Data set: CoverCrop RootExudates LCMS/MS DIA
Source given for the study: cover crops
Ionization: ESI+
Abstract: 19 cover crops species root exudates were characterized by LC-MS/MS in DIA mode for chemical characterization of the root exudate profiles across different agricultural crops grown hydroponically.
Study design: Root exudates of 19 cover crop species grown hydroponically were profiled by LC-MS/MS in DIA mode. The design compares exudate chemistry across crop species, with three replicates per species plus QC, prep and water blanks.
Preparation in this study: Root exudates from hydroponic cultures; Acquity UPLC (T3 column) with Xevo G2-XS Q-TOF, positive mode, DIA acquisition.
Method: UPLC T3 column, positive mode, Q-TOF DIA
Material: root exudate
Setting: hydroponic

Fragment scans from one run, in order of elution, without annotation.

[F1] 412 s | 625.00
149.024	0.46
207.066	0.35
265.108	0.20
274.275	1.00
275.278	0.18
297.040	0.23
355.082	0.21
453.116	0.71
454.119	0.15
511.158	0.36

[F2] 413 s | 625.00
149.024	0.59
207.066	0.43
265.107	0.21
274.275	0.62
297.040	0.30
355.081	0.27
413.123	0.19
453.116	1.00
454.119	0.23
511.158	0.25

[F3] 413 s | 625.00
149.024	0.54
207.066	0.39
265.108	0.17
274.275	0.28
297.040	0.29
355.082	0.28
413.124	0.19
453.116	1.00
454.119	0.24
475.098	0.18

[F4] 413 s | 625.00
149.024	0.57
189.055	0.17
207.066	0.40
265.108	0.15
297.040	0.29
355.082	0.28
413.124	0.20
453.116	1.00
454.119	0.24
475.098	0.19

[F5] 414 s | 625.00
149.024	0.56
189.055	0.15
207.066	0.38
297.040	0.28
327.142	0.15
355.082	0.26
413.123	0.19
453.116	1.00
454.119	0.23
475.098	0.19

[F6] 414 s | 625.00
149.024	0.56
189.056	0.15
207.066	0.39
297.040	0.28
327.142	0.21
355.081	0.25
413.123	0.19
453.116	1.00
454.119	0.22
475.098	0.21

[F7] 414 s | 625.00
149.024	0.58
189.055	0.16
207.066	0.45
297.040	0.26
327.142	0.45
355.082	0.26
413.124	0.19
453.116	1.00
454.119	0.21
475.098	0.22

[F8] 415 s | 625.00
149.024	0.53
207.065	0.40
297.040	0.21
327.142	1.00
349.124	0.20
355.082	0.20
453.116	0.81
454.119	0.17
475.099	0.19
511.158	0.22

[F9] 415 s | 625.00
149.024	0.31
207.065	0.22
297.040	0.12
327.142	1.00
328.145	0.15
349.124	0.22
355.081	0.11
453.116	0.48
475.098	0.11
511.157	0.11

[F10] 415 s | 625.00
149.024	0.29
207.066	0.21
297.040	0.11
327.142	1.00
328.145	0.17
349.124	0.26
355.082	0.11
453.116	0.47
454.119	0.11
475.098	0.10

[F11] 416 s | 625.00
149.024	0.30
207.065	0.22
297.040	0.13
327.142	1.00
328.145	0.17
349.124	0.29
355.082	0.12
453.116	0.54
454.120	0.12
475.098	0.10

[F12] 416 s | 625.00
149.024	0.32
207.065	0.22
297.040	0.13
327.142	1.00
328.145	0.16
349.124	0.30
355.082	0.13
453.116	0.57
454.119	0.12
475.098	0.10

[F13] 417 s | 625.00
149.024	0.36
207.066	0.25
297.040	0.15
327.142	1.00
328.146	0.15
349.124	0.29
355.082	0.14
453.116	0.65
454.119	0.14
475.098	0.12

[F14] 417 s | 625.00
149.024	0.52
207.065	0.35
297.040	0.20
327.142	1.00
328.145	0.14
349.123	0.29
355.081	0.19
453.115	0.85
454.119	0.19
475.098	0.16

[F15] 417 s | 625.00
84.960	0.17
149.024	0.70
207.065	0.42
297.040	0.25
327.142	0.60
349.124	0.18
355.082	0.25
453.116	1.00
454.120	0.21
475.098	0.19

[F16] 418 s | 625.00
84.960	0.20
149.024	0.70
207.066	0.44
297.039	0.26
327.142	0.24
355.081	0.25
413.124	0.18
453.116	1.00
454.119	0.22
475.098	0.20

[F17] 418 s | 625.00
84.960	0.26
100.113	0.22
149.024	0.80
201.047	0.25
207.066	0.46
225.197	0.44
279.094	0.24
297.040	0.30
355.082	0.27
453.116	1.00

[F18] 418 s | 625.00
84.960	0.28
100.113	0.45
143.119	0.29
149.024	0.58
201.047	0.25
207.066	0.37
225.197	1.00
279.094	0.28
284.238	0.23
453.115	0.70

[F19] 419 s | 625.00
84.960	0.20
100.113	0.42
143.118	0.29
149.024	0.21
201.047	0.17
225.197	1.00
226.200	0.17
279.094	0.19
284.238	0.15
453.115	0.26

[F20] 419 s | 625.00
84.082	0.12
84.960	0.16
100.112	0.42
143.118	0.31
201.047	0.12
225.197	1.00
226.200	0.16
247.178	0.12
279.094	0.14
284.237	0.13

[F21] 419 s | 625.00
83.086	0.12
84.960	0.16
100.112	0.41
143.118	0.27
201.047	0.13
225.197	1.00
226.200	0.15
247.178	0.12
279.094	0.14
284.238	0.14

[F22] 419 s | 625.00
84.960	0.22
100.112	0.43
143.118	0.30
201.047	0.18
225.197	1.00
226.199	0.14
279.094	0.19
284.238	0.17
469.148	0.12
497.143	0.18

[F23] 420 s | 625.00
84.960	0.40
100.112	0.45
143.118	0.31
201.048	0.29
225.197	1.00
272.238	0.18
279.094	0.34
284.238	0.29
491.266	0.19
497.143	0.43

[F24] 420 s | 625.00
84.960	0.66
100.112	0.47
143.118	0.32
201.047	0.55
225.197	1.00
272.239	0.33
279.094	0.58
280.206	0.30
284.237	0.46
497.143	0.87

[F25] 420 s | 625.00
84.960	0.86
100.113	0.34
201.047	0.65
225.196	0.59
272.239	0.39
279.094	0.69
280.206	0.36
284.238	0.64
491.266	0.49
497.142	1.00

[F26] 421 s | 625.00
84.960	1.00
201.047	0.75
219.175	0.39
272.239	0.51
279.094	0.85
280.206	0.43
284.238	0.71
286.253	0.40
491.265	0.55
497.143	0.94

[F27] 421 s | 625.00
84.960	1.00
201.047	0.80
272.238	0.49
279.095	0.87
280.207	0.45
284.238	0.76
286.254	0.43
491.265	0.49
497.143	0.62
579.372	0.39

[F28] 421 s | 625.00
84.960	1.00
116.071	0.48
201.047	0.81
270.242	0.72
272.240	0.53
279.094	0.90
284.237	0.72
335.220	0.46
491.265	0.61
579.373	0.46

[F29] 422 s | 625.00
84.960	0.56
116.071	0.72
201.047	0.42
270.242	1.00
272.241	0.28
279.095	0.45
284.238	0.39
330.264	0.46
353.230	0.26
491.264	0.32

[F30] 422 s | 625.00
84.960	0.27
116.071	0.65
201.048	0.25
270.243	1.00
271.247	0.16
279.094	0.24
284.238	0.19
330.264	0.52
353.230	0.20
429.189	0.19

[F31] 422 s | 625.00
84.960	0.22
116.071	0.63
201.047	0.18
270.243	1.00
271.246	0.17
279.094	0.19
284.238	0.16
330.265	0.49
353.230	0.21
429.190	0.23

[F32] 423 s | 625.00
84.960	0.25
116.071	0.59
201.046	0.20
270.243	1.00
271.246	0.16
279.094	0.21
330.264	0.51
353.230	0.20
389.318	0.17
429.188	0.30

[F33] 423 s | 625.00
84.960	0.34
116.071	0.58
201.047	0.33
270.243	1.00
279.094	0.32
284.237	0.21
330.264	0.46
353.229	0.24
389.316	0.19
429.189	0.53

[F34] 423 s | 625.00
84.960	0.44
116.071	0.53
201.047	0.43
270.242	0.86
279.094	0.44
284.236	0.32
330.265	0.41
353.230	0.25
429.189	1.00
497.143	0.27

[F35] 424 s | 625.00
84.960	0.43
116.071	0.22
201.047	0.38
240.233	0.55
270.242	0.36
279.093	0.39
284.237	0.26
429.189	1.00
430.192	0.23
513.278	0.19

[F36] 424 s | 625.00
84.960	0.29
201.047	0.22
240.233	1.00
241.236	0.15
279.094	0.26
284.237	0.18
371.168	0.18
429.189	0.68
430.192	0.15
513.277	0.16

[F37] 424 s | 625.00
84.960	0.16
201.047	0.12
240.233	1.00
241.236	0.17
279.094	0.12
284.238	0.09
365.277	0.11
371.167	0.11
429.189	0.28
513.276	0.09

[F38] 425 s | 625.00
84.960	0.11
186.186	0.06
201.048	0.08
240.233	1.00
241.236	0.16
279.095	0.08
365.278	0.14
371.169	0.07
429.189	0.13
513.277	0.06

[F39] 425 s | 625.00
84.960	0.09
186.186	0.05
201.047	0.06
240.233	1.00
241.236	0.16
279.094	0.07
284.238	0.05
365.277	0.15
429.189	0.06
511.159	0.05

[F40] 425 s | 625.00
84.960	0.10
201.047	0.08
240.233	1.00
241.236	0.16
265.108	0.06
279.094	0.09
284.238	0.06
365.277	0.17
511.159	0.07
513.277	0.06

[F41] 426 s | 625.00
84.960	0.15
201.047	0.12
240.233	1.00
241.236	0.16
279.095	0.13
284.238	0.09
286.254	0.07
365.277	0.17
511.159	0.09
513.276	0.08

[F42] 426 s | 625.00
84.960	0.26
201.047	0.18
240.233	1.00
241.236	0.15
279.093	0.19
280.206	0.11
284.237	0.13
286.253	0.13
365.278	0.18
513.275	0.13

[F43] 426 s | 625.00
84.960	0.50
91.055	0.21
201.047	0.40
240.233	1.00
279.094	0.41
280.207	0.21
284.238	0.28
286.253	0.30
335.220	0.19
513.277	0.27

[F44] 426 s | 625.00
84.960	1.00
91.054	0.57
201.047	0.77
240.233	0.93
279.094	0.88
280.207	0.51
284.237	0.56
286.254	0.64
425.160	0.49
429.189	0.68

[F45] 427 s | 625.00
84.960	1.00
91.054	0.46
201.047	0.83
279.094	0.86
280.207	0.43
284.238	0.52
286.253	0.59
335.220	0.42
425.159	0.39
429.190	0.95

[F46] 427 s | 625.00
84.960	0.84
91.054	0.38
201.047	0.66
279.093	0.70
280.206	0.38
284.237	0.40
286.254	0.53
335.219	0.33
429.188	1.00
535.289	0.34

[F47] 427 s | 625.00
84.960	0.77
91.055	0.34
201.047	0.64
279.094	0.59
280.207	0.34
284.237	0.42
286.253	0.52
339.158	0.33
429.189	1.00
535.289	0.38

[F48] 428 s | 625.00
84.960	1.00
201.046	0.77
279.094	0.77
284.238	0.44
286.254	0.62
298.254	0.41
335.219	0.42
429.189	0.99
511.159	0.46
535.290	0.47

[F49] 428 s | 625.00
84.960	1.00
201.047	0.77
279.094	0.78
284.237	0.47
286.254	0.63
298.253	0.45
335.220	0.47
429.188	0.75
511.159	0.48
535.290	0.52

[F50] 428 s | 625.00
84.960	1.00
201.047	0.89
265.107	0.41
279.094	0.81
280.206	0.39
284.238	0.44
286.253	0.63
298.254	0.45
335.220	0.47
535.290	0.54

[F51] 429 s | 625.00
84.960	1.00
201.047	0.71
279.094	0.93
282.221	0.47
284.237	0.43
286.254	0.63
298.254	0.42
335.218	0.43
425.160	0.46
535.290	0.52

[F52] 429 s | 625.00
84.960	1.00
201.047	0.79
279.094	0.74
282.223	0.42
286.254	0.56
298.253	0.41
333.204	0.42
335.219	0.48
425.161	0.48
535.289	0.46

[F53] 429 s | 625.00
84.960	1.00
97.969	0.17
201.047	0.29
279.095	0.35
280.207	0.18
282.224	0.17
286.253	0.22
298.255	0.19
315.208	0.19
535.290	0.17

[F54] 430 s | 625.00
84.960	1.00
201.046	0.71
279.093	0.90
280.207	0.44
286.254	0.61
288.290	0.67
315.206	0.54
335.219	0.48
416.364	0.48
535.288	0.46

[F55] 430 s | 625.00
84.960	1.00
201.047	0.73
279.094	0.86
280.206	0.42
284.237	0.46
286.253	0.61
288.290	0.75
298.254	0.52
333.204	0.43
335.219	0.46

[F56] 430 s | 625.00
84.960	1.00
201.047	0.76
279.094	0.81
284.238	0.40
286.253	0.58
288.290	0.62
298.253	0.45
333.205	0.39
335.220	0.47
535.287	0.32

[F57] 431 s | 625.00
84.960	1.00
201.047	0.81
214.254	0.62
279.094	0.84
284.238	0.37
286.254	0.58
288.290	0.42
298.253	0.45
333.205	0.47
335.219	0.45

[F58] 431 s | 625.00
84.960	0.43
201.046	0.31
214.254	1.00
279.095	0.35
284.238	0.15
286.253	0.25
298.253	0.23
333.204	0.19
335.220	0.19
557.299	0.16

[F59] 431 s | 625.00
84.960	0.18
201.048	0.15
214.253	1.00
215.257	0.16
279.094	0.15
286.254	0.13
298.253	0.11
333.204	0.08
335.219	0.09
557.304	0.08

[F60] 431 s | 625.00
84.960	0.11
201.047	0.08
214.253	1.00
215.257	0.16
279.095	0.09
286.254	0.07
298.253	0.06
331.152	0.05
333.204	0.06
335.219	0.05

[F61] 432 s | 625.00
84.960	0.10
201.047	0.07
214.254	1.00
215.257	0.15
279.094	0.08
286.253	0.07
298.253	0.06
331.152	0.06
335.220	0.05
557.302	0.05

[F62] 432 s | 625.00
84.960	0.12
201.047	0.10
214.254	1.00
215.257	0.15
279.094	0.10
286.253	0.08
298.253	0.06
331.152	0.09
513.267	0.05
557.299	0.05

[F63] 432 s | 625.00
84.960	0.17
201.046	0.12
214.253	1.00
215.257	0.15
279.094	0.13
286.254	0.12
298.253	0.10
331.153	0.14
513.267	0.18
557.301	0.07

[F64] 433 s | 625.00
84.960	0.28
201.047	0.21
214.253	1.00
215.257	0.14
279.094	0.22
286.253	0.18
298.254	0.16
331.153	0.17
513.267	0.66
514.272	0.17

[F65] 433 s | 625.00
84.960	0.25
201.047	0.21
214.254	0.49
279.094	0.20
286.254	0.16
298.254	0.14
331.152	0.10
513.268	1.00
514.271	0.25
557.300	0.09

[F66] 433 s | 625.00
84.960	0.20
201.047	0.17
214.254	0.22
279.094	0.17
286.254	0.14
298.254	0.12
333.204	0.08
335.221	0.08
513.268	1.00
514.272	0.24

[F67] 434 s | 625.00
84.960	0.24
201.046	0.19
214.253	0.14
279.094	0.21
286.252	0.16
298.253	0.13
299.183	0.21
335.219	0.08
513.267	1.00
514.270	0.25

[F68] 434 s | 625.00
84.960	0.36
201.047	0.25
214.254	0.14
279.093	0.29
286.254	0.25
298.253	0.21
299.183	0.60
335.219	0.14
513.267	1.00
514.271	0.22

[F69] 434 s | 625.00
84.960	0.32
201.047	0.25
228.269	0.13
279.094	0.28
286.253	0.22
298.254	0.22
299.184	1.00
300.188	0.16
353.229	0.22
513.267	0.53

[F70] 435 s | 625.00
84.960	0.26
172.170	0.16
201.047	0.21
228.269	0.29
279.094	0.22
286.254	0.19
298.254	0.17
299.184	1.00
353.230	0.27
513.268	0.20

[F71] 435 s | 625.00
84.960	0.25
172.170	0.23
201.047	0.19
228.269	0.56
279.094	0.21
286.253	0.19
298.253	0.16
299.183	1.00
300.187	0.14
353.230	0.33

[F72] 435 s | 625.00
84.960	0.27
172.170	0.32
201.047	0.22
228.269	1.00
229.273	0.17
279.094	0.26
286.253	0.22
298.254	0.20
299.184	0.94
353.230	0.41

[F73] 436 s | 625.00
84.960	0.27
172.170	0.27
201.047	0.22
228.269	1.00
242.285	0.19
279.094	0.23
286.253	0.19
298.254	0.18
299.184	0.56
353.230	0.32

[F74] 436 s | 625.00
84.960	0.30
172.170	0.22
201.047	0.22
228.269	1.00
242.285	0.42
279.094	0.26
286.254	0.23
298.253	0.20
299.183	0.34
353.230	0.25

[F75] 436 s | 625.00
84.960	0.41
172.169	0.19
201.047	0.37
228.269	1.00
242.285	0.81
279.094	0.37
286.253	0.28
298.253	0.29
299.184	0.20
353.230	0.24

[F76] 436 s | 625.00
84.960	0.55
201.046	0.43
219.188	0.27
228.269	0.86
242.285	1.00
279.094	0.44
286.253	0.42
298.254	0.39
335.218	0.22
431.261	0.24

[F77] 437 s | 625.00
84.960	0.76
201.047	0.62
219.188	0.55
228.269	0.65
242.285	1.00
279.094	0.75
286.253	0.58
298.253	0.53
431.262	0.41
495.126	0.57

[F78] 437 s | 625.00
84.960	0.68
201.047	0.58
219.188	0.63
228.269	0.36
242.285	0.57
279.094	0.59
286.254	0.55
298.254	0.49
431.261	0.39
495.127	1.00

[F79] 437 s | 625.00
84.960	0.42
201.047	0.32
219.188	0.37
279.095	0.33
286.254	0.36
298.254	0.32
431.262	0.31
495.127	1.00
496.130	0.23
505.337	0.19

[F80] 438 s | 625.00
84.960	0.36
201.047	0.25
219.188	0.22
279.094	0.26
286.253	0.27
298.253	0.23
431.262	0.26
495.126	1.00
496.130	0.24
505.335	0.18

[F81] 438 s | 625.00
84.960	0.28
180.139	0.12
201.047	0.22
279.094	0.25
286.253	0.24
298.253	0.20
431.262	0.25
495.127	1.00
496.131	0.21
505.335	0.22

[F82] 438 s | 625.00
84.960	0.35
201.046	0.25
279.094	0.28
286.254	0.27
298.253	0.24
333.203	0.11
431.260	0.34
495.126	1.00
496.130	0.22
505.335	0.33

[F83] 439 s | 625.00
84.960	0.45
201.047	0.31
279.094	0.36
286.253	0.35
298.253	0.32
431.262	0.49
495.127	1.00
496.130	0.21
505.334	0.50
601.326	0.16

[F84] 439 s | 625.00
84.960	0.69
201.047	0.54
262.178	0.31
279.095	0.62
286.254	0.58
298.253	0.49
357.168	0.27
431.261	0.81
495.126	0.84
505.335	1.00

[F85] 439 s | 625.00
84.960	0.60
201.047	0.49
262.178	0.45
279.094	0.50
286.253	0.46
298.254	0.47
357.168	0.34
431.262	0.79
495.126	0.35
505.335	1.00

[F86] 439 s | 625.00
84.960	0.49
201.046	0.35
262.177	0.47
279.094	0.41
286.254	0.41
298.253	0.37
357.169	0.32
431.261	0.70
505.334	1.00
506.338	0.21

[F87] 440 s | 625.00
84.960	0.44
201.047	0.35
262.177	0.49
279.094	0.35
286.253	0.31
298.253	0.30
357.168	0.26
431.261	0.60
505.335	1.00
506.339	0.25

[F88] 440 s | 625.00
84.960	0.38
201.046	0.30
262.178	0.37
279.094	0.32
286.253	0.25
298.253	0.28
431.262	0.52
505.335	1.00
506.339	0.25
569.200	0.22

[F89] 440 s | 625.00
84.960	0.32
201.047	0.28
262.178	0.21
279.094	0.27
286.254	0.22
298.253	0.24
431.262	0.40
505.335	1.00
506.339	0.23
569.201	0.23

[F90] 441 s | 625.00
84.960	0.31
201.047	0.25
279.095	0.26
286.253	0.21
298.254	0.22
431.262	0.33
505.335	1.00
506.339	0.23
511.158	0.15
569.199	0.22

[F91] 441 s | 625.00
84.960	0.26
201.047	0.21
279.094	0.20
286.254	0.18
298.254	0.18
431.261	0.26
505.335	1.00
506.339	0.23
511.158	0.46
569.201	0.21

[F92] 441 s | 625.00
84.960	0.19
201.047	0.14
265.107	0.16
279.093	0.17
298.254	0.15
431.261	0.15
505.335	0.77
506.339	0.18
511.158	1.00
512.161	0.22

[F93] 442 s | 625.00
84.960	0.08
149.024	0.07
201.048	0.07
207.066	0.09
265.108	0.14
279.094	0.08
505.334	0.36
506.338	0.08
511.157	1.00
512.161	0.25

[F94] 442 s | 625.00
84.960	0.05
149.024	0.06
207.066	0.09
265.108	0.12
355.081	0.06
471.165	0.06
505.335	0.23
506.338	0.06
511.158	1.00
512.161	0.26

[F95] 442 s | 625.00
149.024	0.06
189.055	0.05
207.066	0.07
265.108	0.13
355.082	0.06
471.166	0.07
505.335	0.19
511.158	1.00
512.162	0.26
513.164	0.05

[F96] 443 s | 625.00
149.024	0.06
189.056	0.05
207.066	0.08
265.108	0.13
355.081	0.06
471.166	0.06
505.335	0.19
506.339	0.04
511.158	1.00
512.161	0.24

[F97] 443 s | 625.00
84.960	0.05
149.024	0.06
207.065	0.07
265.107	0.12
355.082	0.06
471.166	0.06
505.335	0.23
506.339	0.05
511.158	1.00
512.162	0.25

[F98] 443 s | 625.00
84.960	0.08
149.024	0.06
201.048	0.07
207.066	0.08
265.107	0.12
471.167	0.06
505.335	0.32
506.339	0.08
511.158	1.00
512.162	0.24

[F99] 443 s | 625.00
84.960	0.13
201.048	0.11
265.108	0.13
279.095	0.11
286.254	0.09
298.253	0.10
505.335	0.57
506.339	0.13
511.158	1.00
512.162	0.25

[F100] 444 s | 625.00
84.960	0.19
201.047	0.13
265.108	0.14
279.094	0.14
286.254	0.12
298.254	0.13
505.336	0.69
506.338	0.16
511.158	1.00
512.162	0.24
